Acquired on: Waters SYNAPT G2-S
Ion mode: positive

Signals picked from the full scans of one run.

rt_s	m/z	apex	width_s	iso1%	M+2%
354	229.100	2.3e2	9	-	-
354	285.296	2.2e2	5	-	-
354	140.062	1.7e2	9	-	-
355	208.936	1.8e2	6	-	-
355	383.263	1.6e2	9	-	-
355	199.145	1.6e2	5	-	-
355	96.963	1.4e2	5	-	-
355	103.948	1.3e2	12	-	-
356	192.936	2.0e2	10	-	-
356	125.980	4.2e2	5	-	-
356	149.018	3.8e2	7	-	-
356	367.267	1.3e2	18	-	-
357	130.960	3.2e2	4	-	-
357	229.137	2.0e2	8	-	-
357	124.081	1.7e2	8	-	-
357	140.991	1.4e2	10	-	-
357	131.998	9.0e1	4	-	-
358	181.103	3.4e2	6	-	-
358	112.949	3.1e2	13	-	-
358	317.051	2.8e2	9	-	-
358	136.925	2.7e2	5	-	-
358	152.974	1.6e2	4	-	-
358	117.929	1.3e2	3	-	-
358	115.957	1.1e2	5	-	-
359	141.977	2.9e2	2	-	-
359	225.107	2.7e2	6	-	-
359	172.971	2.1e2	10	-	-
359	312.329	2.4e2	6	-	-
359	163.033	1.8e2	14	-	-
359	284.239	1.5e2	4	-	-
359	279.864	1.4e2	5	-	-
360	173.074	3.2e2	12	-	-
360	261.128	2.8e2	3	-	-
360	268.907	2.3e2	5	-	-
360	214.136	2.1e2	10	-	-
360	174.123	1.8e2	5	-	-
360	55.927	1.7e2	4	-	-
360	413.272	3.1e2	9	-	-
361	309.938	2.3e2	10	-	-
361	309.185	1.5e2	10	-	-
362	174.144	2.6e2	18	-	-
362	89.933	2.5e2	4	-	-
362	97.955	2.0e2	10	-	-
362	201.884	1.9e2	11	-	-
362	130.001	1.6e2	4	-	-
362	302.081	1.2e2	7	-	-
363	145.029	2.8e2	8	-	-
363	105.026	2.2e2	10	-	-
363	179.102	1.8e2	11	-	-
363	111.961	2.2e2	9	-	-
363	97.984	1.4e2	21	-	-
366	384.270	2.0e2	20	-	-
366	111.085	1.5e2	5	-	-
366	181.981	1.4e2	11	-	-
366	177.943	1.1e2	8	-	-
366	140.962	2.3e2	10	-	-
366	138.965	2.0e2	9	-	-
366	117.928	1.3e2	9	-	-
367	184.880	2.4e2	7	-	-
368	219.054	3.2e2	8	-	-
368	312.327	2.7e2	13	-	-
368	114.965	2.5e2	3	-	-
368	179.060	2.2e2	11	-	-
368	109.962	1.7e2	3	-	-
368	130.002	1.6e2	8	-	-
368	89.064	1.1e2	9	-	-
369	158.089	3.4e2	9	-	-
369	204.112	1.9e2	5	-	-
369	136.925	1.7e2	26	-	-
369	95.966	1.1e2	7	-	-
369	313.906	8.7e1	6	-	-
369	116.969	3.2e2	33	-	-
369	124.949	2.7e2	9	-	-
369	197.125	2.7e2	7	-	-
369	429.248	2.0e2	14	-	-
370	122.053	1.8e2	14	-	-
370	92.959	1.3e2	11	-	-
370	90.970	1.2e2	6	-	-
370	140.997	1.0e2	4	-	-
370	208.940	2.4e2	9	-	-
370	163.109	1.1e2	4	-	-
371	372.264	4.6e2	4	-	-
371	268.910	4.2e2	23	-	-
371	222.954	2.1e2	6	-	-
371	156.956	1.7e2	6	-	-
371	134.935	1.4e2	8	-	-
371	131.997	9.3e1	7	-	-
371	344.230	3.1e2	3	-	-
371	181.102	1.9e2	10	-	-
371	213.120	1.4e2	7	-	-
372	365.161	3.0e2	7	-	-
372	99.962	2.6e2	25	-	-
372	135.074	2.2e2	4	-	-
372	172.973	1.9e2	26	-	-
372	140.985	1.2e2	5	-	-
373	229.102	2.5e2	30	-	-
373	350.188	2.2e2	4	-	-
373	76.998	1.3e2	8	-	-
374	174.145	2.2e2	7	-	-
374	211.089	1.8e2	8	-	-
374	293.107	1.0e2	6	-	-
374	171.145	4.2e2	4	-	-
374	192.144	2.6e2	2	-	-
374	170.090	2.3e2	14	-	-
374	97.954	1.8e2	8	-	-
374	222.957	1.1e2	7	-	-
375	201.108	3.5e2	2	-	-
375	208.941	3.0e2	6	-	-
375	115.958	1.8e2	13	-	-
375	140.990	1.5e2	8	-	-
375	423.224	1.4e2	8	-	-
375	144.976	1.1e2	10	-	-
375	313.908	9.3e1	9	-	-
376	187.121	1.3e2	10	-	-
376	150.121	9.2e1	7	-	-
376	131.923	2.2e2	13	-	-
376	93.967	1.9e2	9	-	-
378	131.944	3.0e2	6	-	-
378	161.091	2.9e2	7	-	-
378	143.953	1.7e2	6	-	-
378	112.964	1.7e2	9	-	-
378	139.957	1.1e2	4	-	-
378	218.923	9.2e1	4	-	-
378	235.165	8.8e1	6	-	-
379	214.137	2.7e2	6	-	-
379	140.062	2.7e2	7	-	-
379	89.064	2.5e2	4	-	-
379	429.249	2.1e2	6	-	-
379	136.916	1.8e2	8	-	-
379	247.890	1.7e2	9	-	-
379	177.125	1.6e2	8	-	-
379	181.105	1.4e2	9	-	-
379	118.058	1.3e2	15	-	-
380	190.931	2.6e2	5	-	-
380	390.254	8.7e1	5	-	-
380	100.925	1.7e2	12	-	-
380	127.951	1.2e2	5	-	-
381	199.176	2.5e2	10	-	-
381	133.921	1.7e2	11	-	-
381	118.079	1.2e2	9	-	-
382	184.881	1.8e2	10	-	-
382	154.978	1.4e2	12	-	-
382	125.958	9.3e1	8	-	-
383	142.958	2.6e2	19	-	-
383	225.108	2.3e2	16	-	-
383	413.278	2.0e2	14	-	-
383	144.976	1.7e2	13	-	-
383	309.186	1.4e2	4	-	-
384	170.972	3.8e2	8	-	-
384	429.253	2.0e2	7	-	-
384	327.202	1.4e2	12	-	-
385	219.051	3.5e2	27	-	-
385	145.028	1.8e2	15	-	-
385	140.990	1.5e2	8	-	-
385	137.959	4.2e2	20	-	-
385	218.924	2.7e2	5	-	-
385	277.093	2.3e2	7	-	-
385	158.956	2.2e2	17	-	-
385	124.950	2.0e2	13	-	-
385	130.001	2.0e2	7	-	-
385	91.047	1.6e2	6	-	-
385	192.933	1.3e2	11	-	-
386	171.093	2.8e2	5	-	-
386	245.131	1.7e2	12	-	-
386	142.962	1.7e2	4	-	-
386	279.865	1.3e2	17	-	-
387	200.139	4.7e2	14	-	-
387	125.980	4.5e2	15	-	-
387	282.903	7.9e1	7	-	-
388	171.095	4.1e2	12	-	-
388	89.933	3.4e2	12	-	-
388	166.954	2.3e2	16	-	-
389	388.259	3.6e2	6	33	-
389	170.092	3.3e2	15	-	-
389	144.075	2.6e2	21	-	-
389	416.292	2.5e2	6	-	-
392	149.017	4.1e2	30	-	-
392	150.122	1.5e2	8	-	-
392	177.106	1.4e2	7	-	-
392	311.202	1.1e2	10	-	-
393	174.180	3.4e2	8	-	-
393	236.936	2.2e2	13	-	-
393	317.049	2.0e2	16	-	-
393	140.061	2.0e2	15	-	-
393	139.958	1.8e2	7	-	-
393	409.198	1.3e2	10	-	-
393	86.011	1.2e2	8	-	-
394	97.955	2.8e2	13	-	-
394	171.092	2.2e2	7	-	-
394	170.112	1.3e2	12	-	-
395	182.957	3.6e2	15	-	-
395	127.973	3.5e2	5	-	-
395	208.939	2.8e2	10	-	-
395	105.026	2.2e2	10	-	-
395	179.061	1.9e2	14	-	-
395	91.047	1.4e2	25	-	-
395	101.933	1.4e2	17	-	-
395	273.130	1.3e2	9	-	-
395	220.931	1.3e2	21	-	-
395	233.073	1.1e2	12	-	-
